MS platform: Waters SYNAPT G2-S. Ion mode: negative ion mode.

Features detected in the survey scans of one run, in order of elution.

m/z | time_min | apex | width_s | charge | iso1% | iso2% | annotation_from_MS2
114.989 | 0.63 | 3.7e4 | 17 | - | - | - |
242.941 | 0.63 | 9.2e3 | 20 | - | - | - |
665.205 | 0.71 | 7.6e3 | 21 | - | - | - |
129.019 | 0.77 | 2.2e5 | 12 | 1 | 5 | - |
147.030 | 0.77 | 1.8e5 | 12 | - | - | - |
377.082 | 0.77 | 1.0e5 | 12 | 1 | 12 | 33 |
175.024 | 0.77 | 5.9e4 | 12 | - | - | - |
341.106 | 0.77 | 5.2e4 | 24 | - | - | - |
124.008 | 0.77 | 4.9e4 | 24 | - | - | - |
187.072 | 0.77 | 4.4e4 | 12 | - | - | - |
101.024 | 0.77 | 2.2e4 | 12 | - | - | - |
159.029 | 0.77 | 1.6e4 | 30 | 1 | 8 | - |
539.131 | 0.77 | 1.5e4 | 12 | - | - | - |
128.035 | 0.77 | 1.2e4 | 12 | - | - | - |
103.040 | 0.77 | 1.0e4 | 12 | - | - | - |
177.040 | 0.77 | 1.0e4 | 12 | - | - | - |
115.004 | 0.77 | 9.4e3 | 12 | - | - | - |
369.100 | 0.77 | 6.5e3 | 12 | - | - | - |
166.018 | 0.86 | 3.0e4 | 17 | - | - | - |
701.181 | 0.86 | 1.6e4 | 17 | - | - | - |
188.056 | 0.86 | 1.3e4 | 9 | - | - | - |
157.014 | 0.86 | 1.1e4 | 14 | - | - | - |
209.029 | 0.86 | 1.0e4 | 17 | - | - | - |
362.047 | 0.86 | 1.0e4 | 14 | - | - | - |
160.061 | 0.86 | 9.2e3 | 17 | - | - | - |
125.024 | 0.86 | 8.6e3 | 14 | - | - | - |
133.050 | 0.86 | 7.5e3 | 14 | - | - | - |
145.014 | 0.86 | 6.7e3 | 17 | - | - | - |
223.045 | 0.86 | 6.5e3 | 14 | - | - | - |
144.066 | 0.86 | 5.5e3 | 14 | - | - | - |
323.025 | 0.86 | 5.3e3 | 17 | - | - | - |
170.045 | 0.86 | 4.9e3 | 21 | - | - | - |
191.019 | 0.92 | 1.2e6 | 17 | 1 | 5 | 1 | Citric acid, C6H8O7 [M-H]-
111.009 | 0.92 | 6.1e5 | 17 | 1 | 4 | 1 |
173.009 | 0.92 | 6.1e4 | 25 | 1 | 7 | - |
161.045 | 0.92 | 5.9e4 | 17 | 1 | 6 | - |
405.024 | 0.92 | 3.9e4 | 17 | - | - | - |
351.053 | 0.92 | 2.4e4 | 17 | 1 | 14 | - |
143.035 | 0.92 | 1.3e4 | 17 | - | - | - |
117.019 | 0.92 | 1.2e4 | 17 | - | - | - |
442.979 | 0.92 | 9.7e3 | 21 | - | - | - |
130.998 | 0.92 | 9.0e3 | 12 | - | - | - |
203.996 | 0.92 | 8.2e3 | 21 | - | - | - |
154.998 | 0.92 | 6.0e3 | 21 | - | - | - |
293.031 | 0.92 | 4.9e3 | 16 | - | - | - |
249.005 | 1.00 | 1.2e5 | 16 | - | - | - |
210.043 | 1.00 | 2.9e4 | 16 | - | - | - |
173.986 | 1.00 | 2.0e4 | 16 | - | - | - |
180.033 | 1.00 | 9.4e3 | 16 | - | - | - |
317.047 | 1.00 | 9.4e3 | 21 | - | - | - |
344.036 | 1.00 | 9.3e3 | 12 | - | - | - |
440.077 | 1.00 | 5.8e3 | 12 | - | - | - |
218.995 | 1.06 | 1.4e5 | 21 | - | - | - | C7H7O6S-
263.021 | 1.06 | 1.4e5 | 21 | 1 | 8 | - |
272.990 | 1.06 | 4.4e4 | 12 | - | - | - |
324.069 | 1.06 | 1.7e4 | 16 | - | - | - |
319.063 | 1.06 | 1.0e4 | 17 | 1 | 19 | - |
260.021 | 1.06 | 9.3e3 | 26 | - | - | - |
139.039 | 1.06 | 7.7e3 | 21 | - | - | - |
124.016 | 1.06 | 7.6e3 | 29 | - | - | - |
115.040 | 1.06 | 6.4e3 | 26 | - | - | - |
193.034 | 1.06 | 5.2e3 | 17 | - | - | - |
123.008 | 1.06 | 4.9e3 | 24 | - | - | - |
381.008 | 1.12 | 4.8e5 | 17 | - | - | - |
258.989 | 1.12 | 4.6e5 | 12 | 1 | 8 | 4 | C9H7O7S-
215.000 | 1.12 | 2.5e4 | 12 | - | - | - |
187.006 | 1.12 | 2.3e4 | 12 | - | - | - |
188.985 | 1.12 | 1.8e4 | 16 | - | - | - |
277.000 | 1.12 | 1.7e4 | 12 | - | - | - |
267.071 | 1.12 | 1.6e4 | 26 | - | - | - |
192.980 | 1.12 | 8.9e3 | 16 | - | - | - |
135.045 | 1.12 | 8.2e3 | 12 | - | - | - |
179.034 | 1.12 | 6.9e3 | 12 | - | - | - |
231.990 | 1.12 | 6.4e3 | 16 | - | - | - |
152.002 | 1.12 | 6.1e3 | 16 | - | - | - |
227.065 | 1.12 | 4.9e3 | 38 | - | - | - |
279.993 | 1.20 | 6.1e5 | 13 | - | - | - |
328.042 | 1.20 | 6.4e4 | 17 | 1 | 12 | - |
200.001 | 1.20 | 5.8e4 | 17 | - | - | - |
194.927 | 1.20 | 3.6e4 | 29 | - | - | - |
153.019 | 1.20 | 2.2e4 | 25 | - | - | - |
186.076 | 1.20 | 1.6e4 | 17 | - | - | - |
271.988 | 1.20 | 1.5e4 | 12 | - | - | - |
190.017 | 1.20 | 1.4e4 | 17 | - | - | - |
174.076 | 1.20 | 9.6e3 | 17 | - | - | - |
246.990 | 1.20 | 8.6e3 | 13 | - | - | - |
204.980 | 1.26 | 5.4e5 | 12 | 1 | 6 | 4 | C6H5O6S-
125.024 | 1.26 | 6.1e4 | 17 | - | - | - |
301.995 | 1.26 | 3.3e4 | 29 | - | - | - |
234.990 | 1.26 | 2.6e4 | 12 | - | - | - |
202.071 | 1.26 | 1.7e4 | 17 | - | - | - |
248.969 | 1.26 | 1.3e4 | 17 | - | - | - |
246.006 | 1.26 | 1.2e4 | 17 | - | - | - |
244.997 | 1.26 | 1.1e4 | 17 | - | - | - |
216.087 | 1.26 | 1.0e4 | 21 | - | - | - |
250.037 | 1.26 | 1.0e4 | 21 | - | - | - |
169.014 | 1.26 | 6.0e3 | 24 | - | - | - |
395.873 | 1.26 | 5.8e3 | 12 | - | - | - |
216.908 | 1.35 | 5.9e4 | 34 | - | - | - |
268.048 | 1.35 | 2.0e4 | 25 | - | - | - |
232.882 | 1.35 | 1.1e4 | 34 | - | - | - |
575.047 | 1.35 | 7.4e3 | 17 | - | - | - |
330.839 | 1.35 | 6.9e3 | 34 | - | - | - |
477.082 | 1.35 | 6.9e3 | 12 | - | - | - |
188.002 | 1.41 | 4.4e4 | 12 | - | - | - |
399.019 | 1.41 | 1.4e4 | 16 | - | - | - |
131.035 | 1.41 | 1.1e4 | 20 | - | - | - |
421.001 | 1.41 | 9.0e3 | 29 | 1 | 16 | - |
552.152 | 1.41 | 7.3e3 | 17 | - | - | - |
336.856 | 1.41 | 7.0e3 | 29 | - | - | - |
265.091 | 1.41 | 5.2e3 | 20 | - | - | - |
218.904 | 1.41 | 5.1e3 | 34 | - | - | - |
218.996 | 1.49 | 2.6e5 | 16 | 1 | 8 | 4 | C7H7O6S-
227.996 | 1.49 | 1.3e5 | 12 | - | - | - |
139.040 | 1.49 | 2.0e4 | 20 | - | - | - |
279.016 | 1.49 | 6.0e3 | 16 | - | - | - |
215.103 | 1.55 | 5.4e4 | 12 | 1 | 10 | - |
264.053 | 1.55 | 2.4e4 | 17 | - | - | - |
147.066 | 1.55 | 1.9e4 | 17 | - | - | - |
214.965 | 1.55 | 1.8e4 | 17 | - | - | - |
173.093 | 1.55 | 9.9e3 | 17 | - | - | - |
243.991 | 1.55 | 6.7e3 | 26 | - | - | - |
342.080 | 1.55 | 5.3e3 | 20 | - | - | - |
365.015 | 1.61 | 2.5e5 | 12 | - | - | - | C12H13O11S-
395.025 | 1.61 | 2.1e4 | 12 | - | - | - |
359.059 | 1.61 | 1.8e4 | 21 | - | - | - |
285.060 | 1.61 | 1.6e4 | 16 | - | - | - |
331.064 | 1.61 | 9.0e3 | 16 | 1 | 15 | - |
338.088 | 1.61 | 8.3e3 | 16 | 1 | 17 | - |
409.040 | 1.61 | 5.5e3 | 24 | - | - | - |
380.059 | 1.69 | 1.4e5 | 21 | 1 | 16 | - | C16H14NO10-
206.049 | 1.69 | 3.9e4 | 14 | - | - | - |
258.043 | 1.69 | 2.9e4 | 17 | - | - | - |
478.024 | 1.69 | 1.8e4 | 17 | - | - | - |
435.018 | 1.69 | 9.3e3 | 21 | - | - | - |
437.034 | 1.69 | 7.7e3 | 17 | - | - | - |
419.116 | 1.69 | 6.5e3 | 26 | - | - | - |
263.023 | 1.75 | 6.1e5 | 17 | - | - | - | C9H11O7S-
232.976 | 1.75 | 5.7e5 | 17 | - | - | - | C7H5O7S-
301.055 | 1.75 | 2.3e5 | 17 | 1 | 11 | - |
153.020 | 1.75 | 1.3e5 | 17 | - | - | - |
216.981 | 1.75 | 5.5e4 | 17 | - | - | - |
113.025 | 1.75 | 3.0e4 | 17 | - | - | - |
188.093 | 1.75 | 2.6e4 | 17 | 1 | 9 | - |
234.973 | 1.75 | 2.1e4 | 21 | - | - | - |
179.035 | 1.75 | 2.1e4 | 17 | - | - | - |
137.024 | 1.75 | 1.4e4 | 24 | - | - | - |
313.054 | 1.75 | 7.0e3 | 44 | - | - | - |
413.106 | 1.75 | 6.2e3 | 26 | - | - | - |
315.070 | 1.83 | 2.5e5 | 22 | - | - | - | C13H15O9-
357.080 | 1.83 | 8.4e4 | 21 | - | - | - |
262.985 | 1.83 | 3.0e4 | 21 | - | - | - |
303.070 | 1.83 | 2.0e4 | 17 | - | - | - |
277.001 | 1.83 | 1.8e4 | 17 | - | - | - |
220.064 | 1.83 | 1.7e4 | 38 | - | - | - |
183.030 | 1.83 | 1.4e4 | 12 | - | - | - |
249.006 | 1.83 | 1.2e4 | 37 | - | - | - |
159.032 | 1.83 | 1.1e4 | 25 | - | - | - |
333.026 | 1.83 | 1.1e4 | 17 | - | - | - |
449.089 | 1.83 | 1.1e4 | 12 | - | - | - |
232.027 | 1.83 | 8.0e3 | 22 | - | - | - |
401.105 | 1.83 | 7.9e3 | 17 | - | - | - |
197.045 | 1.83 | 7.9e3 | 21 | - | - | - |
290.032 | 1.83 | 6.9e3 | 21 | - | - | - |
162.022 | 1.83 | 5.8e3 | 17 | - | - | - |
359.092 | 1.83 | 5.6e3 | 26 | - | - | - |
352.103 | 1.83 | 5.0e3 | 34 | - | - | - |
230.997 | 1.89 | 5.6e6 | 13 | 1 | 11 | - | C8H7O6S-
204.981 | 1.89 | 3.0e6 | 13 | - | - | - | C6H5O6S-
261.006 | 1.89 | 7.0e5 | 13 | 1 | 8 | 4 |
151.040 | 1.89 | 5.1e5 | 13 | - | - | - |
125.024 | 1.89 | 3.8e5 | 13 | - | - | - |
246.991 | 1.89 | 3.4e5 | 18 | 1 | 7 | - |
204.030 | 1.89 | 7.1e4 | 18 | - | - | - |
233.011 | 1.89 | 6.7e4 | 18 | - | - | - |
381.010 | 1.89 | 3.2e4 | 18 | 1 | 13 | - |
107.050 | 1.89 | 2.9e4 | 18 | - | - | - |
167.035 | 1.89 | 2.8e4 | 18 | - | - | - |
305.031 | 1.89 | 2.3e4 | 25 | - | - | - |
123.045 | 1.89 | 1.9e4 | 30 | - | - | - |
449.034 | 1.89 | 5.6e3 | 21 | - | - | - |
149.025 | 1.89 | 5.1e3 | 18 | - | - | - |
188.986 | 1.98 | 4.7e6 | 13 | 1 | 7 | 4 | C6H5O5S-
109.029 | 1.98 | 8.8e5 | 13 | - | - | - | C6H5O2-
308.078 | 1.98 | 1.2e5 | 16 | - | - | - |
272.058 | 1.98 | 1.1e5 | 34 | - | - | - |
187.006 | 1.98 | 6.7e4 | 25 | - | - | - |
181.050 | 1.98 | 6.6e4 | 16 | - | - | - |
371.094 | 1.98 | 4.5e4 | 21 | - | - | - |
395.024 | 1.98 | 2.3e4 | 13 | - | - | - |
278.068 | 1.98 | 1.5e4 | 18 | - | - | - |
108.022 | 1.98 | 1.2e4 | 21 | - | - | - |
409.076 | 1.98 | 7.8e3 | 13 | - | - | - |
369.080 | 1.98 | 6.2e3 | 26 | - | - | - |
203.997 | 1.98 | 5.9e3 | 26 | - | - | - |
291.016 | 1.98 | 5.6e3 | 81 | - | - | - |
325.094 | 1.98 | 5.0e3 | 16 | - | - | - |
242.996 | 2.04 | 8.1e5 | 13 | - | - | - | C9H7O6S-
163.040 | 2.04 | 2.4e5 | 13 | 1 | 9 | - |
285.060 | 2.04 | 1.5e5 | 21 | - | - | - |
